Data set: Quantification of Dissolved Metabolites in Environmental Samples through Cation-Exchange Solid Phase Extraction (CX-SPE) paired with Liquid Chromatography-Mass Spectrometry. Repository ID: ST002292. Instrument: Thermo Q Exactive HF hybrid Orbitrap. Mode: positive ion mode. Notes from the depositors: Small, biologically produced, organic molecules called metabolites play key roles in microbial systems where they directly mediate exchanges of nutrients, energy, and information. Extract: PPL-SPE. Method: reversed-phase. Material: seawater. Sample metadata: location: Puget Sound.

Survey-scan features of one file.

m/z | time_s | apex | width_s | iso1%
293.139 | 287 | 7.6e4 | 72 | -
370.187 | 287 | 7.5e4 | 95 | -
288.217 | 287 | 6.9e4 | 6 | -
456.187 | 287 | 6.7e4 | 80 | -
569.315 | 287 | 4.0e5 | 3 | 28
547.333 | 287 | 2.5e5 | 3 | 32
367.139 | 287 | 9.7e4 | 118 | -
425.145 | 287 | 7.4e4 | 85 | -
267.123 | 287 | 7.1e4 | 55 | -
396.166 | 287 | 7.0e4 | 46 | -
106.066 | 288 | 4.6e5 | 3 | -
199.126 | 288 | 2.2e5 | 3 | -
592.391 | 288 | 1.3e5 | 3 | 31
309.134 | 288 | 7.8e4 | 118 | -
442.208 | 288 | 6.9e4 | 115 | -
426.176 | 288 | 6.5e4 | 111 | -
139.112 | 288 | 2.2e5 | 8 | -
185.024 | 288 | 1.9e5 | 434 | -
169.977 | 288 | 1.2e5 | 231 | -
293.144 | 288 | 6.8e4 | 2 | -
157.123 | 288 | 2.1e5 | 3 | -
216.097 | 288 | 1.7e5 | 85 | -
323.149 | 288 | 9.7e4 | 74 | -
119.086 | 289 | 4.3e5 | 3 | 9
137.096 | 289 | 3.7e5 | 4 | -
161.060 | 289 | 2.6e5 | 3 | -
183.102 | 289 | 2.4e5 | 4 | -
351.144 | 289 | 1.1e5 | 115 | -
162.055 | 289 | 9.1e4 | 3 | -
147.081 | 289 | 7.4e4 | 4 | -
218.139 | 289 | 3.9e5 | 5 | 10
134.072 | 289 | 3.1e5 | 3 | -
165.091 | 289 | 2.0e5 | 4 | -
153.128 | 290 | 9.8e4 | 4 | -
181.086 | 290 | 9.8e4 | 9 | -
135.117 | 290 | 7.1e4 | 7 | -
324.167 | 291 | 7.8e4 | 2 | -
163.076 | 291 | 6.6e4 | 13 | -
276.181 | 291 | 6.9e4 | 9 | -
248.150 | 291 | 6.8e4 | 3 | -
276.145 | 291 | 6.5e4 | 7 | -
578.339 | 292 | 3.3e5 | 3 | 24
113.096 | 292 | 9.4e4 | 7 | -
214.123 | 292 | 7.1e4 | 5 | -
490.323 | 292 | 2.2e5 | 3 | 25
195.102 | 292 | 9.3e4 | 6 | -
183.111 | 292 | 1.5e5 | 2 | -
439.161 | 292 | 7.1e4 | 61 | -
495.278 | 293 | 7.9e4 | 5 | -
344.207 | 293 | 1.3e5 | 12 | -
183.115 | 293 | 1.3e5 | 2 | -
411.166 | 293 | 8.5e4 | 77 | -
152.071 | 294 | 8.8e4 | 4 | -
356.171 | 294 | 7.3e4 | 108 | -
160.563 | 294 | 6.9e4 | 2 | -
151.556 | 294 | 3.6e5 | 3 | 15
139.547 | 294 | 2.3e5 | 3 | -
137.112 | 294 | 8.6e4 | 4 | -
230.118 | 294 | 7.8e4 | 4 | -
292.092 | 294 | 7.7e4 | 4 | -
382.187 | 294 | 7.5e4 | 94 | -
390.034 | 294 | 6.9e4 | 4 | -
237.112 | 294 | 6.4e4 | 15 | -
237.083 | 294 | 1.9e5 | 3 | 26
264.196 | 294 | 1.5e5 | 3 | -
148.552 | 294 | 1.2e5 | 4 | -
440.171 | 294 | 1.0e5 | 3 | -
244.155 | 294 | 1.0e5 | 6 | -
130.542 | 294 | 9.9e4 | 3 | -
317.075 | 294 | 7.6e4 | 3 | -
399.144 | 294 | 7.5e4 | 2 | -
185.117 | 294 | 6.7e4 | 8 | -
266.061 | 294 | 6.4e4 | 3 | -
122.089 | 294 | 3.3e5 | 4 | -
301.102 | 294 | 2.0e5 | 4 | -
220.589 | 294 | 1.5e5 | 3 | -
200.076 | 294 | 1.0e5 | 3 | -
143.066 | 294 | 1.0e5 | 3 | -
379.139 | 294 | 9.3e4 | 99 | -
222.525 | 294 | 7.3e4 | 15 | -
160.060 | 295 | 4.5e5 | 3 | 12
172.070 | 295 | 2.5e5 | 3 | -
99.045 | 295 | 1.6e5 | 4 | -
163.579 | 295 | 1.3e5 | 4 | -
296.052 | 295 | 1.3e5 | 4 | -
149.096 | 295 | 1.0e5 | 9 | -
314.196 | 295 | 1.0e5 | 6 | -
272.186 | 295 | 9.5e4 | 7 | -
409.150 | 295 | 9.4e4 | 111 | -
342.129 | 295 | 8.5e4 | 4 | -
386.181 | 295 | 7.3e4 | 138 | -
441.176 | 295 | 6.8e4 | 7 | -
153.051 | 295 | 6.5e4 | 3 | -
150.552 | 295 | 2.1e5 | 3 | -
132.078 | 295 | 9.6e4 | 4 | -
123.097 | 295 | 6.7e4 | 3 | -
141.091 | 295 | 1.1e5 | 10 | -
374.218 | 295 | 8.0e4 | 12 | -
425.181 | 295 | 6.6e4 | 103 | -
150.085 | 296 | 8.4e4 | 5 | -
372.250 | 296 | 7.5e4 | 2 | -
127.112 | 296 | 3.3e5 | 4 | -
368.171 | 296 | 6.8e4 | 122 | -
419.182 | 296 | 1.1e5 | 3 | -
592.319 | 296 | 9.2e4 | 2 | -
381.155 | 297 | 1.1e5 | 101 | -
167.576 | 297 | 8.5e4 | 3 | -
290.196 | 297 | 6.7e4 | 18 | -
474.292 | 298 | 3.7e5 | 3 | 22
479.247 | 298 | 9.5e4 | 3 | -
178.159 | 299 | 7.7e4 | 6 | -
187.133 | 299 | 7.4e4 | 3 | -
346.186 | 299 | 6.8e4 | 21 | -
110.522 | 300 | 2.3e5 | 7 | -
241.144 | 300 | 9.9e4 | 5 | -
379.102 | 300 | 8.2e4 | 3 | -
286.201 | 300 | 7.5e4 | 5 | -
381.100 | 300 | 7.9e4 | 3 | -
434.275 | 300 | 7.4e4 | 5 | -
369.155 | 301 | 9.1e4 | 116 | -
591.359 | 302 | 9.0e4 | 3 | -
274.202 | 302 | 2.3e5 | 4 | 17
613.341 | 302 | 1.2e5 | 3 | -
201.149 | 302 | 9.7e4 | 3 | -
358.223 | 302 | 6.4e4 | 30 | -
283.154 | 303 | 9.3e4 | 8 | -
354.285 | 303 | 2.4e5 | 6 | 20
244.170 | 303 | 6.4e4 | 2 | -
326.254 | 303 | 4.1e5 | 6 | 22
247.144 | 303 | 9.9e4 | 3 | -
324.238 | 303 | 8.4e4 | 5 | -
329.194 | 304 | 9.3e4 | 6 | -
110.522 | 304 | 2.0e5 | 1 | -
199.988 | 304 | 3.3e5 | 404 | -
297.160 | 304 | 7.1e4 | 2 | -
393.180 | 304 | 7.1e4 | 6 | -
310.231 | 305 | 1.8e5 | 6 | -
360.238 | 305 | 1.6e5 | 7 | -
124.041 | 305 | 1.1e5 | 23 | -
240.196 | 305 | 8.7e4 | 4 | -
372.202 | 305 | 6.9e4 | 116 | -
188.564 | 305 | 4.0e5 | 52 | -
622.365 | 306 | 1.2e5 | 3 | 32
245.139 | 306 | 3.2e5 | 3 | -
177.128 | 306 | 1.1e5 | 3 | -
195.138 | 306 | 4.0e5 | 3 | 13
164.067 | 306 | 3.9e5 | 60 | -
110.522 | 306 | 2.1e5 | 3 | -
231.159 | 306 | 1.2e5 | 3 | -
308.207 | 306 | 8.4e4 | 2 | -
280.176 | 306 | 8.4e4 | 2 | -
276.217 | 307 | 3.5e5 | 3 | 16
227.128 | 307 | 2.0e5 | 4 | -
285.131 | 307 | 8.0e4 | 3 | -
244.134 | 307 | 7.2e4 | 30 | -
338.208 | 307 | 7.0e4 | 2 | -
149.023 | 307 | 3.6e5 | 4 | -
213.149 | 307 | 3.3e5 | 4 | 12
212.176 | 307 | 2.6e5 | 3 | -
253.141 | 307 | 1.6e5 | 3 | -
332.207 | 307 | 9.2e4 | 9 | -
412.197 | 307 | 8.3e4 | 130 | -
284.058 | 307 | 6.6e4 | 2 | -
388.197 | 307 | 6.6e4 | 63 | -
419.182 | 307 | 3.2e5 | 3 | 25
221.060 | 307 | 2.8e5 | 3 | -
152.017 | 307 | 2.6e5 | 5 | -
268.086 | 307 | 2.5e5 | 3 | -
309.112 | 307 | 1.7e5 | 3 | -
534.349 | 307 | 1.2e5 | 3 | -
311.149 | 307 | 7.9e4 | 124 | -
155.060 | 307 | 4.7e5 | 3 | 14
189.112 | 307 | 3.7e5 | 2 | -
171.102 | 307 | 3.3e5 | 3 | -
175.573 | 307 | 2.3e5 | 3 | -
125.096 | 307 | 1.7e5 | 4 | -
201.112 | 307 | 1.7e5 | 3 | -
210.205 | 307 | 1.6e5 | 21 | -
137.060 | 307 | 1.2e5 | 5 | -
211.094 | 307 | 9.3e4 | 3 | -
218.139 | 308 | 1.7e5 | 3 | -
179.143 | 308 | 8.3e4 | 8 | -
144.138 | 308 | 1.7e5 | 8 | -
362.218 | 309 | 6.5e4 | 4 | -
181.122 | 309 | 2.0e5 | 10 | -
216.160 | 310 | 7.3e4 | 9 | -
244.191 | 310 | 1.2e5 | 4 | -
199.133 | 310 | 1.1e5 | 7 | -
218.212 | 310 | 1.0e5 | 4 | -
258.207 | 311 | 1.1e5 | 3 | -
110.522 | 312 | 2.6e5 | 6 | -
258.186 | 312 | 1.6e5 | 3 | -
326.710 | 312 | 1.0e5 | 3 | -
335.223 | 313 | 1.4e5 | 3 | -
124.041 | 313 | 1.1e5 | 9 | -
269.139 | 313 | 9.4e4 | 6 | -
211.133 | 313 | 4.3e5 | 3 | 12
246.170 | 313 | 3.8e5 | 3 | 14
652.412 | 313 | 1.5e5 | 3 | -
151.112 | 313 | 1.1e5 | 9 | -
